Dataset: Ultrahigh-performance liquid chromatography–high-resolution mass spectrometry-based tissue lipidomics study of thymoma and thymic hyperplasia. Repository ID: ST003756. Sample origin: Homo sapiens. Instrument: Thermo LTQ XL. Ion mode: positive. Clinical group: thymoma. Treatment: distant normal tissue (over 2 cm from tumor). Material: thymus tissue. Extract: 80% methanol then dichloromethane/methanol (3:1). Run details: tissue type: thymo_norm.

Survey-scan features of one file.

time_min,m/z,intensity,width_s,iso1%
0.74,136.059,9.8e3,9,-
0.74,700.464,7.7e3,5,-
0.74,995.587,6.9e3,5,-
0.75,1118.737,2.0e4,5,59
0.75,624.392,2.0e4,5,-
0.75,314.268,1.5e4,10,-
0.75,656.435,1.4e4,8,-
0.75,465.376,1.1e4,5,-
0.75,612.911,9.7e3,6,-
0.75,315.092,7.3e3,4,-
0.75,447.336,7.2e3,4,-
0.77,546.371,5.3e4,5,43
0.77,280.263,4.8e4,5,-
0.77,568.384,3.8e4,5,54
0.77,1074.710,3.7e4,5,72
0.77,270.243,2.0e4,9,-
0.77,258.279,2.0e4,5,-
0.77,708.485,1.9e4,6,-
0.77,328.284,1.7e4,8,-
0.77,752.511,1.4e4,5,-
0.77,342.263,1.3e4,7,-
0.77,1162.762,9.7e3,4,-
0.77,796.538,8.1e3,5,-
0.77,114.065,7.4e3,9,-
0.78,638.327,3.8e4,5,21
0.78,576.407,3.8e4,5,32
0.78,664.460,3.2e4,5,30
0.78,620.433,2.9e4,5,43
0.78,286.274,2.7e4,5,-
0.78,590.396,1.6e4,11,-
0.78,546.280,1.6e4,8,-
0.78,314.340,1.1e4,4,-
0.78,170.066,8.2e3,13,-
0.78,104.739,7.6e3,4,-
0.78,176.128,4.4e3,4,-
0.78,373.340,4.3e3,4,-
0.80,462.341,6.4e4,6,15
0.80,532.381,6.1e4,5,27
0.80,458.822,5.7e4,5,30
0.80,344.278,2.4e4,6,-
